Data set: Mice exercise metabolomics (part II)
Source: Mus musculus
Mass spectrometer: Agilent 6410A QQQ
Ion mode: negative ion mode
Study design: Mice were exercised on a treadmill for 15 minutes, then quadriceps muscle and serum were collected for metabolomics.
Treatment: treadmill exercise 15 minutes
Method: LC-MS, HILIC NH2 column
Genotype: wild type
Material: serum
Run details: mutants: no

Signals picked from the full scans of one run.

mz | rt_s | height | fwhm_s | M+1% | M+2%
476.178 | 979 | 1.8e3 | 11 | - | -
286.973 | 979 | 1.7e3 | 11 | - | -
176.051 | 979 | 1.1e3 | 16 | - | -
533.023 | 979 | 9.3e2 | 5 | - | -
154.947 | 980 | 3.1e3 | 11 | - | -
495.064 | 980 | 1.7e3 | 5 | - | -
339.033 | 980 | 9.8e2 | 8 | - | -
134.023 | 980 | 9.5e2 | 12 | - | -
248.976 | 981 | 3.4e3 | 45 | - | -
211.005 | 981 | 2.4e3 | 8 | - | -
147.034 | 981 | 1.7e3 | 7 | - | -
157.127 | 981 | 1.6e3 | 13 | - | -
340.978 | 981 | 1.2e3 | 7 | - | -
174.055 | 981 | 1.1e3 | 8 | - | -
344.034 | 981 | 1.0e3 | 29 | - | -
338.980 | 982 | 2.2e3 | 8 | - | -
822.106 | 982 | 2.0e3 | 10 | 37 | -
289.036 | 982 | 1.4e3 | 8 | - | -
261.060 | 983 | 1.8e3 | 11 | - | -
349.050 | 983 | 1.1e3 | 6 | - | -
603.007 | 984 | 1.7e3 | 9 | - | -
60.997 | 984 | 1.4e3 | 32 | - | -
115.079 | 984 | 1.0e3 | 14 | - | -
327.005 | 984 | 8.8e2 | 9 | - | -
248.981 | 985 | 3.5e3 | 14 | - | -
127.082 | 985 | 2.8e3 | 9 | - | -
463.041 | 985 | 1.8e3 | 10 | - | -
162.845 | 985 | 1.3e3 | 13 | - | -
305.054 | 985 | 9.7e2 | 16 | - | -
331.111 | 985 | 9.2e2 | 18 | - | -
114.931 | 985 | 8.9e2 | 35 | - | -
283.268 | 986 | 1.9e3 | 47 | - | -
195.814 | 986 | 1.6e3 | 13 | - | -
258.927 | 986 | 1.1e3 | 17 | - | -
96.970 | 987 | 1.5e3 | 5 | - | -
118.946 | 987 | 1.2e3 | 6 | - | -
170.898 | 987 | 1.0e3 | 7 | - | -
210.934 | 989 | 2.5e3 | 26 | - | -
360.003 | 989 | 1.3e3 | 8 | - | -
241.148 | 989 | 1.1e3 | 10 | - | -
310.800 | 989 | 8.0e2 | 17 | - | -
397.977 | 990 | 1.1e3 | 6 | - | -
423.038 | 990 | 8.6e2 | 7 | - | -
395.981 | 991 | 1.9e3 | 8 | - | -
143.111 | 991 | 1.2e3 | 14 | - | -
285.106 | 991 | 1.0e3 | 35 | - | -
132.941 | 992 | 2.1e3 | 47 | - | -
635.356 | 992 | 8.4e2 | 28 | - | -
108.905 | 993 | 1.0e3 | 14 | - | -
487.287 | 994 | 2.0e3 | 35 | - | -
248.049 | 994 | 1.4e3 | 23 | - | -
220.891 | 994 | 1.3e3 | 29 | - | -
263.056 | 994 | 1.0e3 | 14 | - | -
72.974 | 994 | 8.8e2 | 34 | - | -
154.943 | 995 | 3.6e3 | 14 | - | -
59.017 | 995 | 2.3e3 | 49 | - | -
339.038 | 995 | 1.1e3 | 28 | - | -
188.908 | 995 | 1.1e3 | 20 | - | -
249.042 | 996 | 3.9e3 | 34 | - | -
134.898 | 996 | 1.6e3 | 11 | - | -
596.023 | 996 | 1.3e3 | 26 | - | -
156.996 | 996 | 1.2e3 | 39 | - | -
188.906 | 996 | 1.2e3 | 10 | - | -
327.022 | 996 | 9.8e2 | 11 | - | -
141.019 | 996 | 9.2e2 | 48 | - | -
292.895 | 996 | 8.7e2 | 19 | - | -
134.905 | 997 | 1.6e3 | 6 | - | -
354.054 | 997 | 1.1e3 | 6 | - | -
317.984 | 997 | 1.0e3 | 5 | - | -
330.083 | 997 | 9.2e2 | 12 | - | -
286.916 | 998 | 2.9e3 | 29 | - | -
398.957 | 998 | 2.4e3 | 7 | - | -
288.912 | 998 | 1.5e3 | 15 | - | -
345.092 | 998 | 1.4e3 | 25 | - | -
136.939 | 998 | 1.3e3 | 10 | - | -
345.016 | 998 | 1.2e3 | 5 | - | -
250.982 | 998 | 1.2e3 | 25 | - | -
116.965 | 998 | 1.2e3 | 21 | - | -
396.965 | 999 | 3.8e3 | 7 | - | -
154.919 | 999 | 2.3e3 | 10 | - | -
434.921 | 999 | 1.6e3 | 9 | - | -
138.945 | 999 | 1.4e3 | 36 | - | -
380.988 | 999 | 1.1e3 | 7 | - | -
470.261 | 999 | 1.1e3 | 28 | - | -
110.904 | 999 | 1.0e3 | 35 | - | -
258.924 | 999 | 1.0e3 | 22 | - | -
160.845 | 999 | 1.0e3 | 11 | - | -
436.916 | 999 | 9.0e2 | 6 | - | -
418.946 | 999 | 8.9e2 | 5 | - | -
401.012 | 999 | 8.3e2 | 5 | - | -
433.297 | 999 | 8.3e2 | 41 | - | -
685.106 | 999 | 8.1e2 | 5 | - | -
274.057 | 1000 | 1.8e3 | 27 | - | -
347.073 | 1000 | 1.3e3 | 7 | - | -
337.059 | 1000 | 1.3e3 | 7 | - | -
489.280 | 1000 | 1.1e3 | 36 | - | -
256.239 | 1000 | 8.9e2 | 21 | - | -
388.135 | 1000 | 8.3e2 | 23 | - | -
136.895 | 1000 | 8.2e2 | 10 | - | -
435.009 | 1001 | 3.6e3 | 8 | - | -
399.032 | 1001 | 3.4e3 | 8 | - | -
437.003 | 1001 | 1.8e3 | 8 | - | -
261.058 | 1001 | 1.3e3 | 8 | - | -
419.033 | 1001 | 1.2e3 | 8 | - | -
331.108 | 1001 | 1.1e3 | 17 | - | -
419.994 | 1001 | 1.1e3 | 6 | - | -
383.059 | 1001 | 9.4e2 | 8 | - | -
508.938 | 1001 | 8.3e2 | 6 | - | -
255.826 | 1002 | 9.7e2 | 5 | - | -
472.963 | 1002 | 9.3e2 | 7 | - | -
115.078 | 1002 | 9.2e2 | 37 | - | -
1194.877 | 1003 | 2.1e3 | 9 | - | -
1193.356 | 1003 | 1.4e3 | 7 | - | -
156.992 | 1003 | 8.1e2 | 14 | - | -
995.219 | 1004 | 3.5e3 | 9 | - | -
1082.783 | 1004 | 3.0e3 | 8 | - | -
195.815 | 1004 | 2.4e3 | 17 | - | -
1195.072 | 1004 | 1.4e3 | 13 | - | -
255.237 | 1005 | 4.0e3 | 13 | - | -
121.033 | 1005 | 3.1e3 | 8 | - | -
197.810 | 1005 | 2.6e3 | 18 | - | -
1093.044 | 1005 | 1.1e3 | 8 | - | -
339.035 | 1005 | 8.6e2 | 8 | - | -
108.904 | 1005 | 8.6e2 | 12 | - | -
1081.056 | 1006 | 3.0e3 | 7 | - | -
165.022 | 1006 | 2.8e3 | 9 | - | -
990.993 | 1006 | 2.1e3 | 12 | - | -
1191.476 | 1006 | 1.5e3 | 5 | - | -
1191.584 | 1006 | 1.3e3 | 11 | - | -
503.275 | 1006 | 1.1e3 | 17 | - | -
1083.445 | 1006 | 9.2e2 | 12 | - | -
1082.705 | 1007 | 4.0e3 | 13 | - | -
1190.975 | 1007 | 4.0e3 | 14 | - | -
1081.256 | 1007 | 2.0e3 | 9 | - | -
199.808 | 1007 | 1.5e3 | 12 | - | -
171.141 | 1008 | 1.1e3 | 16 | - | -
1185.579 | 1009 | 3.4e3 | 5 | - | -
912.914 | 1009 | 1.9e3 | 10 | - | -
1079.633 | 1010 | 2.8e3 | 7 | - | -
1185.886 | 1011 | 1.4e3 | 14 | - | -
286.837 | 1011 | 1.0e3 | 9 | - | -
171.140 | 1011 | 1.0e3 | 17 | - | -
991.149 | 1012 | 1.6e3 | 7 | - | -
136.931 | 1012 | 1.0e3 | 5 | - | -
1077.883 | 1013 | 2.7e3 | 6 | - | -
913.077 | 1013 | 1.2e3 | 8 | - | -
306.839 | 1013 | 9.5e2 | 8 | - | -
170.905 | 1014 | 4.0e3 | 9 | - | -
1000.551 | 1014 | 1.3e3 | 8 | - | -
154.936 | 1015 | 2.8e3 | 9 | - | -
157.126 | 1015 | 1.7e3 | 30 | - | -
1091.342 | 1015 | 1.7e3 | 13 | - | -
1090.060 | 1015 | 1.5e3 | 10 | - | -
1093.614 | 1015 | 1.5e3 | 8 | - | -
272.868 | 1015 | 1.4e3 | 41 | - | -
190.893 | 1015 | 1.4e3 | 48 | - | -
143.111 | 1015 | 8.9e2 | 28 | - | -
172.901 | 1016 | 2.0e3 | 49 | - | -
272.871 | 1016 | 1.3e3 | 8 | - | -
1197.178 | 1017 | 2.2e3 | 7 | - | -
1195.186 | 1017 | 1.9e3 | 11 | - | -
1096.879 | 1017 | 1.3e3 | 9 | - | -
442.768 | 1018 | 1.1e3 | 43 | - | -
285.100 | 1018 | 9.2e2 | 35 | - | -
291.032 | 1019 | 3.0e3 | 29 | - | -
133.013 | 1019 | 1.2e3 | 15 | - | -
292.868 | 1020 | 1.5e3 | 30 | - | -
323.028 | 1020 | 1.3e3 | 11 | - | -
288.830 | 1021 | 8.6e2 | 28 | - | -
305.048 | 1022 | 1.4e3 | 40 | - | -
306.834 | 1022 | 1.1e3 | 18 | - | -
285.103 | 1022 | 1.0e3 | 9 | - | -
444.761 | 1023 | 8.8e2 | 22 | - | -
230.917 | 1024 | 1.1e3 | 6 | - | -
294.881 | 1024 | 9.6e2 | 13 | - | -
624.728 | 1026 | 1.2e3 | 41 | - | -
170.903 | 1027 | 3.8e3 | 45 | - | -
296.873 | 1029 | 3.7e3 | 40 | - | -
229.013 | 1029 | 2.3e3 | 36 | - | -
175.948 | 1029 | 1.6e3 | 34 | - | -
312.883 | 1030 | 2.2e3 | 23 | - | -
212.904 | 1030 | 1.0e3 | 46 | - | -
118.953 | 1031 | 1.1e3 | 45 | - | -
252.849 | 1032 | 1.9e3 | 42 | - | -
640.707 | 1032 | 1.6e3 | 9 | - | -
626.702 | 1032 | 1.2e3 | 34 | - | -
136.928 | 1032 | 8.2e2 | 6 | - | -
198.919 | 1033 | 3.8e3 | 44 | - | -
512.809 | 1033 | 9.7e2 | 13 | - | -
255.914 | 1033 | 8.4e2 | 6 | - | -
292.920 | 1034 | 1.1e3 | 7 | - | -
256.236 | 1034 | 9.5e2 | 15 | - | -
722.703 | 1035 | 1.4e3 | 32 | - | -
156.936 | 1036 | 2.1e3 | 30 | - | -
506.769 | 1036 | 1.2e3 | 34 | - | -
336.884 | 1036 | 1.1e3 | 38 | - | -
233.041 | 1036 | 9.9e2 | 7 | - | -
156.988 | 1036 | 9.0e2 | 10 | - | -
684.746 | 1037 | 2.3e3 | 36 | - | -
212.906 | 1037 | 8.9e2 | 9 | - | -
356.847 | 1038 | 1.1e3 | 18 | - | -
490.771 | 1038 | 1.0e3 | 17 | - | -
272.872 | 1039 | 1.1e3 | 14 | - | -
190.896 | 1039 | 9.7e2 | 8 | - | -
115.077 | 1039 | 8.7e2 | 26 | - | -
504.768 | 1040 | 3.9e3 | 41 | - | -
566.788 | 1040 | 2.3e3 | 28 | - | -
488.794 | 1040 | 2.2e3 | 44 | - | -
512.817 | 1040 | 1.1e3 | 5 | - | -
492.791 | 1040 | 8.1e2 | 22 | - | -
296.877 | 1041 | 2.8e3 | 8 | - | -
350.827 | 1041 | 2.3e3 | 43 | - | -
550.783 | 1042 | 3.0e3 | 32 | - | -
586.771 | 1042 | 2.7e3 | 39 | - | -
316.876 | 1042 | 1.1e3 | 25 | - | -
312.876 | 1043 | 2.9e3 | 25 | - | -
430.855 | 1043 | 1.9e3 | 32 | - | -
132.942 | 1043 | 1.3e3 | 18 | - | -
604.743 | 1043 | 1.3e3 | 37 | - | -
354.841 | 1043 | 1.1e3 | 10 | - | -
820.679 | 1043 | 1.0e3 | 20 | - | -
136.928 | 1043 | 8.9e2 | 6 | - | -
312.880 | 1044 | 2.6e3 | 15 | - | -
370.837 | 1044 | 2.0e3 | 44 | - | -
686.717 | 1044 | 1.9e3 | 33 | - | -
590.741 | 1044 | 1.0e3 | 21 | - | -
548.815 | 1045 | 3.6e3 | 36 | - | -
468.812 | 1045 | 2.2e3 | 37 | - | -
836.653 | 1045 | 1.6e3 | 29 | - | -
640.701 | 1045 | 1.4e3 | 42 | - | -
196.896 | 1045 | 9.9e2 | 5 | - | -
740.677 | 1045 | 8.3e2 | 23 | - | -
156.991 | 1045 | 8.2e2 | 13 | - | -
588.740 | 1046 | 2.8e3 | 30 | - | -
738.678 | 1046 | 1.8e3 | 35 | - | -
702.719 | 1046 | 1.5e3 | 30 | - | -
292.922 | 1046 | 1.5e3 | 14 | - | -
178.885 | 1046 | 1.3e3 | 9 | - | -
662.762 | 1046 | 1.0e3 | 30 | - | -
143.109 | 1046 | 8.7e2 | 35 | - | -
196.946 | 1047 | 1.4e3 | 21 | - | -
820.680 | 1047 | 1.0e3 | 12 | - | -
508.768 | 1048 | 1.5e3 | 43 | - | -
512.815 | 1048 | 1.4e3 | 7 | - | -
822.649 | 1048 | 1.2e3 | 32 | - | -
436.819 | 1048 | 1.1e3 | 18 | - | -
470.812 | 1049 | 2.0e3 | 39 | - | -
724.675 | 1049 | 1.4e3 | 34 | - | -
472.819 | 1049 | 8.2e2 | 12 | - | -
332.881 | 1050 | 4.0e3 | 35 | - | -
157.124 | 1050 | 1.7e3 | 79 | - | -
454.816 | 1050 | 1.3e3 | 35 | - | -
316.880 | 1050 | 9.4e2 | 7 | - | -
572.761 | 1052 | 1.2e3 | 36 | - | -
392.855 | 1052 | 9.9e2 | 32 | - | -
708.699 | 1052 | 8.8e2 | 15 | - | -
315.881 | 1052 | 8.6e2 | 21 | - | -
372.838 | 1053 | 2.9e3 | 40 | - | -
414.847 | 1053 | 2.7e3 | 28 | - | -
158.927 | 1053 | 2.4e3 | 37 | - | -
394.846 | 1053 | 2.0e3 | 35 | - | -
474.811 | 1053 | 8.2e2 | 7 | - | -
374.846 | 1054 | 2.1e3 | 41 | - | -
136.930 | 1054 | 9.7e2 | 5 | - | -
356.845 | 1054 | 9.1e2 | 8 | - | -
412.879 | 1055 | 1.7e3 | 7 | - | -
326.989 | 1055 | 8.5e2 | 16 | - | -
237.904 | 1056 | 8.1e2 | 36 | - | -
747.077 | 1057 | 3.5e3 | 7 | 32 | 21
229.012 | 1057 | 2.7e3 | 17 | - | -
356.850 | 1057 | 1.1e3 | 4 | - | -
252.924 | 1058 | 3.9e3 | 21 | - | -
291.032 | 1058 | 2.6e3 | 9 | 22 | -
633.128 | 1058 | 2.5e3 | 6 | 34 | -
305.572 | 1058 | 2.2e3 | 4 | - | -
294.882 | 1058 | 1.4e3 | 17 | - | -
785.034 | 1058 | 1.2e3 | 7 | - | -
272.092 | 1058 | 1.2e3 | 7 | - | -
883.014 | 1058 | 1.2e3 | 7 | - | -
143.111 | 1058 | 9.7e2 | 9 | - | -
312.889 | 1059 | 3.6e3 | 4 | - | -
178.887 | 1059 | 1.1e3 | 29 | - | -
235.913 | 1059 | 9.6e2 | 13 | - | -
440.029 | 1060 | 1.8e3 | 6 | 18 | -
460.030 | 1060 | 1.7e3 | 7 | - | -
595.967 | 1060 | 1.5e3 | 5 | - | -
687.056 | 1060 | 1.3e3 | 7 | - | -
135.897 | 1061 | 1.4e3 | 8 | - | -
384.034 | 1061 | 1.3e3 | 7 | - | -
176.898 | 1061 | 1.2e3 | 5 | - | -
482.010 | 1061 | 1.1e3 | 7 | - | -
116.930 | 1061 | 8.5e2 | 10 | - | -
633.914 | 1061 | 8.4e2 | 5 | - | -
497.985 | 1062 | 3.6e3 | 8 | 14 | -
559.276 | 1062 | 2.5e3 | 7 | 30 | -
435.986 | 1062 | 2.5e3 | 7 | - | -
545.265 | 1062 | 1.5e3 | 8 | 33 | -
437.978 | 1062 | 1.3e3 | 7 | - | -
133.016 | 1062 | 1.3e3 | 7 | - | -
195.909 | 1062 | 1.1e3 | 6 | - | -
357.092 | 1062 | 1.0e3 | 9 | - | -
132.941 | 1063 | 1.4e3 | 16 | - | -
615.333 | 1063 | 1.3e3 | 6 | - | -
629.355 | 1064 | 8.6e2 | 7 | - | -
210.933 | 1066 | 3.2e3 | 8 | - | -
197.809 | 1066 | 1.9e3 | 12 | - | -
176.046 | 1066 | 9.7e2 | 28 | - | -
268.902 | 1066 | 9.6e2 | 11 | - | -
364.890 | 1066 | 9.1e2 | 14 | - | -
132.869 | 1067 | 2.5e3 | 13 | - | -
287.911 | 1067 | 1.2e3 | 9 | - | -
258.923 | 1067 | 9.8e2 | 11 | - | -
176.937 | 1067 | 9.5e2 | 9 | - | -
285.103 | 1067 | 9.0e2 | 27 | - | -
170.834 | 1068 | 2.2e3 | 8 | - | -
170.903 | 1068 | 1.9e3 | 12 | - | -
172.832 | 1068 | 1.7e3 | 11 | - | -
487.282 | 1068 | 1.3e3 | 17 | - | -
136.864 | 1068 | 9.6e2 | 11 | - | -
168.839 | 1068 | 9.5e2 | 12 | - | -
154.945 | 1069 | 3.9e3 | 17 | 9 | -
160.843 | 1069 | 1.6e3 | 9 | - | -
136.936 | 1069 | 1.4e3 | 21 | - | -
345.088 | 1069 | 1.3e3 | 7 | - | -
292.890 | 1069 | 1.2e3 | 12 | - | -
310.899 | 1069 | 9.8e2 | 7 | - | -
138.941 | 1069 | 9.7e2 | 25 | - | -
503.274 | 1069 | 8.8e2 | 19 | - | -
449.291 | 1069 | 8.6e2 | 22 | - | -
257.820 | 1069 | 8.5e2 | 7 | - | -
288.910 | 1070 | 2.9e3 | 12 | - | -
325.020 | 1070 | 2.0e3 | 16 | 25 | 54
132.938 | 1070 | 1.7e3 | 22 | - | -
162.840 | 1070 | 1.3e3 | 16 | - | -
470.255 | 1070 | 8.8e2 | 11 | 38 | 64
173.959 | 1070 | 8.2e2 | 26 | - | -
255.825 | 1070 | 8.1e2 | 13 | - | -
199.806 | 1071 | 1.2e3 | 9 | - | -
209.935 | 1071 | 1.1e3 | 12 | - | -
214.915 | 1071 | 8.5e2 | 8 | - | -
249.038 | 1072 | 3.0e3 | 16 | - | -
248.044 | 1072 | 1.0e3 | 8 | - | -
274.055 | 1073 | 1.5e3 | 15 | - | -
114.929 | 1073 | 8.9e2 | 19 | - | -
285.099 | 1073 | 8.8e2 | 21 | - | -
60.995 | 1073 | 8.5e2 | 17 | - | -
775.858 | 1073 | 8.1e2 | 9 | - | -
775.357 | 1074 | 1.1e3 | 9 | 73 | -
339.037 | 1074 | 1.0e3 | 13 | - | -
520.929 | 1076 | 2.3e3 | 14 | - | -
1183.192 | 1076 | 1.1e3 | 7 | - | -
261.070 | 1077 | 2.1e3 | 7 | - | -
275.093 | 1077 | 1.4e3 | 4 | - | -
307.081 | 1077 | 1.1e3 | 9 | - | -
618.902 | 1077 | 9.1e2 | 7 | - | -
466.998 | 1078 | 2.4e3 | 27 | 17 | -
451.019 | 1078 | 1.3e3 | 5 | - | -
556.903 | 1078 | 1.0e3 | 11 | - | -
442.955 | 1079 | 3.6e3 | 27 | - | -
832.019 | 1079 | 1.5e3 | 21 | - | -
115.078 | 1079 | 8.9e2 | 20 | - | -
234.914 | 1080 | 1.3e3 | 10 | - | -
828.958 | 1080 | 1.0e3 | 24 | - | -
357.088 | 1080 | 8.9e2 | 12 | - | -
521.000 | 1080 | 8.4e2 | 19 | - | -
868.974 | 1081 | 2.6e3 | 21 | 29 | -
370.024 | 1081 | 2.2e3 | 11 | 26 | -
853.000 | 1081 | 1.4e3 | 23 | - | -
423.966 | 1081 | 1.1e3 | 19 | - | -
906.930 | 1081 | 1.1e3 | 17 | - | -
496.892 | 1081 | 1.0e3 | 11 | - | -
581.972 | 1081 | 9.1e2 | 20 | - | -
357.094 | 1081 | 8.7e2 | 10 | - | -
484.977 | 1082 | 1.4e3 | 25 | - | -
815.042 | 1082 | 1.3e3 | 22 | - | -
792.996 | 1083 | 2.4e3 | 22 | 34 | 20
562.960 | 1083 | 1.3e3 | 19 | 33 | -
654.121 | 1083 | 1.1e3 | 13 | 37 | -
406.000 | 1083 | 8.9e2 | 20 | - | -
1043.633 | 1083 | 8.3e2 | 5 | - | -
808.965 | 1084 | 3.1e3 | 22 | - | -
138.983 | 1084 | 1.4e3 | 13 | - | -
807.978 | 1084 | 1.1e3 | 23 | - | -
1142.037 | 1084 | 1.0e3 | 18 | - | -
446.020 | 1085 | 3.7e3 | 19 | - | -
541.104 | 1085 | 1.9e3 | 16 | 29 | -
138.979 | 1085 | 1.4e3 | 11 | - | -
846.927 | 1085 | 1.3e3 | 22 | - | -
136.035 | 1085 | 1.2e3 | 21 | - | -
833.021 | 1085 | 1.1e3 | 13 | - | -
505.988 | 1085 | 1.1e3 | 17 | - | -
918.058 | 1085 | 1.0e3 | 11 | - | -
171.140 | 1085 | 9.1e2 | 24 | - | -
1157.001 | 1086 | 2.5e3 | 17 | 44 | 43
421.976 | 1086 | 1.9e3 | 26 | - | -
192.991 | 1086 | 1.8e3 | 18 | - | -
806.978 | 1087 | 3.9e3 | 21 | - | -
370.026 | 1087 | 2.0e3 | 25 | - | -
1082.589 | 1087 | 1.1e3 | 10 | - | -
809.966 | 1087 | 1.0e3 | 20 | - | -
